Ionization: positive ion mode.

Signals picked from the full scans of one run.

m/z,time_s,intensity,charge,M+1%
516.459,879,7.2e1,-,-
477.428,879,5.3e1,-,-
588.539,879,5.0e1,-,-
510.498,880,7.5e1,-,-
408.366,880,6.3e1,-,-
102.131,880,5.0e1,-,-
428.426,880,4.4e1,-,-
598.502,880,3.9e1,-,-
256.269,880,1.1e2,-,-
592.569,880,6.7e1,-,-
576.542,880,6.0e1,-,-
527.437,880,5.7e1,-,-
477.419,880,5.3e1,-,-
537.514,880,5.0e1,-,-
412.395,880,4.9e1,-,-
596.606,880,4.7e1,-,-
165.994,880,3.8e1,-,-
491.442,881,6.4e1,-,-
448.398,881,5.5e1,-,-
634.632,881,5.1e1,1,59
582.586,881,5.1e1,-,-
505.453,881,4.8e1,-,-
335.282,881,4.6e1,-,-
593.580,881,4.6e1,-,-
572.462,881,8.8e1,-,-
638.304,881,7.8e1,1,40
564.551,881,7.3e1,-,-
442.444,881,6.6e1,-,-
509.480,881,6.1e1,-,-
560.509,881,5.7e1,-,-
284.918,881,5.3e1,-,-
620.608,881,4.6e1,-,-
485.398,881,4.1e1,-,-
401.288,881,4.1e1,-,-
512.522,881,3.9e1,-,-
468.446,882,1.3e2,-,-
453.422,882,6.9e1,-,-
616.573,882,4.2e1,-,-
470.467,882,5.8e1,-,-
443.345,882,4.6e1,-,-
394.350,882,4.6e1,-,-
223.993,883,1.1e2,-,-
493.455,883,7.4e1,-,-
396.345,883,6.2e1,-,-
439.404,883,5.5e1,-,-
646.628,883,4.3e1,-,-
484.482,883,4.3e1,-,-
614.490,883,1.0e2,-,-
530.471,883,8.7e1,-,-
574.533,883,5.7e1,-,-
602.554,883,5.3e1,-,-
421.347,883,4.4e1,-,-
486.400,883,4.3e1,-,-
628.502,883,4.0e1,-,-
553.555,883,3.9e1,-,-
505.459,884,5.9e1,-,-
174.966,884,3.9e1,-,-
538.527,884,8.6e1,-,-
634.623,884,4.7e1,-,-
551.526,884,4.5e1,-,-
570.467,885,1.3e2,-,-
576.549,885,7.8e1,-,-
598.515,885,6.3e1,-,-
544.484,885,5.8e1,1,51
526.530,885,5.4e1,-,-
543.459,885,4.4e1,-,-
642.584,885,3.9e1,-,-
243.891,885,8.4e1,-,-
566.563,885,7.4e1,-,-
284.915,885,5.9e1,-,-
523.498,885,5.1e1,-,-
401.294,885,3.8e1,-,-
440.361,886,7.9e1,-,-
554.557,886,6.4e1,-,-
483.471,886,5.9e1,-,-
499.407,886,4.9e1,-,-
510.500,886,7.9e1,1,46
439.400,886,5.0e1,-,-
424.381,887,8.9e1,-,-
141.002,887,8.0e1,-,-
426.406,887,7.6e1,-,-
491.443,887,6.1e1,-,-
535.501,887,5.0e1,-,-
475.405,887,4.5e1,-,-
614.507,887,1.1e2,-,-
487.378,887,5.3e1,-,-
746.562,887,5.3e1,-,-
443.338,887,4.8e1,-,-
568.578,887,4.7e1,-,-
531.469,887,4.5e1,-,-
542.449,888,8.8e1,-,-
434.367,888,4.5e1,-,-
646.618,888,4.3e1,-,-
509.490,888,6.1e1,-,-
615.490,888,5.8e1,-,-
437.391,888,4.0e1,-,-
452.415,889,1.6e2,-,-
489.423,889,5.0e1,-,-
579.562,889,4.7e1,-,-
486.412,889,5.2e1,-,-
616.463,889,4.0e1,-,-
440.425,890,1.0e2,-,-
488.421,890,7.3e1,-,-
141.964,890,5.6e1,-,-
335.278,890,5.5e1,-,-
500.424,890,5.2e1,-,-
577.551,890,4.5e1,-,-
501.416,890,4.3e1,-,-
502.442,890,8.2e1,-,-
529.431,890,7.3e1,-,-
396.346,890,7.2e1,-,-
584.485,890,6.7e1,-,-
565.550,890,5.7e1,-,-
401.294,890,5.0e1,-,-
672.519,890,4.9e1,-,-
513.426,890,4.9e1,-,-
241.893,890,4.5e1,-,-
505.463,891,7.4e1,-,-
507.471,891,7.3e1,-,-
554.553,891,6.7e1,-,-
551.532,891,5.6e1,-,-
601.533,891,4.1e1,-,-
465.417,891,8.3e1,-,-
563.529,891,7.0e1,-,-
608.607,891,6.1e1,-,-
490.442,892,1.5e2,-,-
546.497,892,8.1e1,-,-
470.473,892,7.5e1,1,50
528.432,892,1.2e2,-,-
548.520,892,9.7e1,-,-
616.577,892,5.6e1,-,-
632.614,892,5.4e1,-,-
659.511,892,4.9e1,-,-
481.453,893,1.0e2,-,-
141.988,893,8.7e1,-,-
608.618,893,5.6e1,-,-
610.621,893,5.3e1,-,-
589.538,893,3.8e1,-,-
283.287,893,1.6e2,-,-
438.399,893,1.2e2,-,-
186.985,894,1.0e2,-,-
566.558,894,9.8e1,-,-
560.511,894,8.5e1,-,-
519.470,894,7.3e1,-,-
618.588,894,6.6e1,-,-
674.646,894,4.8e1,-,-
434.374,894,4.8e1,-,-
605.567,894,4.6e1,-,-
515.431,894,4.0e1,-,-
482.471,895,1.7e2,-,-
477.418,895,5.2e1,-,-
554.460,895,4.7e1,-,-
626.549,895,4.7e1,-,-
545.495,895,4.7e1,-,-
488.416,895,6.9e1,-,-
746.563,895,6.4e1,-,-
565.550,895,6.0e1,-,-
514.447,895,5.3e1,-,-
525.512,895,5.1e1,-,-
504.456,896,1.6e2,-,-
538.526,896,1.1e2,-,-
223.993,896,1.1e2,-,-
410.361,896,9.7e1,-,-
448.394,896,6.3e1,-,-
527.430,896,5.6e1,-,-
380.330,896,5.3e1,-,-
616.449,896,5.0e1,-,-
284.296,896,4.5e1,-,-
313.909,896,3.9e1,-,-
614.505,896,1.3e2,-,-
442.439,896,7.9e1,-,-
487.381,896,6.1e1,-,-
102.133,896,5.8e1,-,-
141.963,896,5.1e1,-,-
449.387,896,5.0e1,-,-
559.493,896,4.8e1,-,-
656.600,896,4.4e1,-,-
186.982,897,9.8e1,-,-
424.379,897,9.3e1,-,-
658.508,897,9.1e1,-,-
584.490,897,7.9e1,-,-
141.990,897,7.0e1,-,-
596.615,897,5.5e1,-,-
660.634,897,4.4e1,-,-
684.614,897,3.8e1,-,-
476.426,897,1.2e2,-,-
485.387,897,5.4e1,-,-
670.611,897,4.5e1,-,-
471.480,897,4.5e1,-,-
582.584,898,6.4e1,-,-
472.392,898,4.0e1,-,-
410.354,898,9.3e1,-,-
554.565,898,8.2e1,1,44
529.440,898,7.3e1,-,-
563.528,898,7.1e1,-,-
593.575,898,6.0e1,-,-
461.387,898,5.1e1,-,-
603.570,898,4.9e1,-,-
686.524,898,4.5e1,-,-
617.582,898,4.0e1,-,-
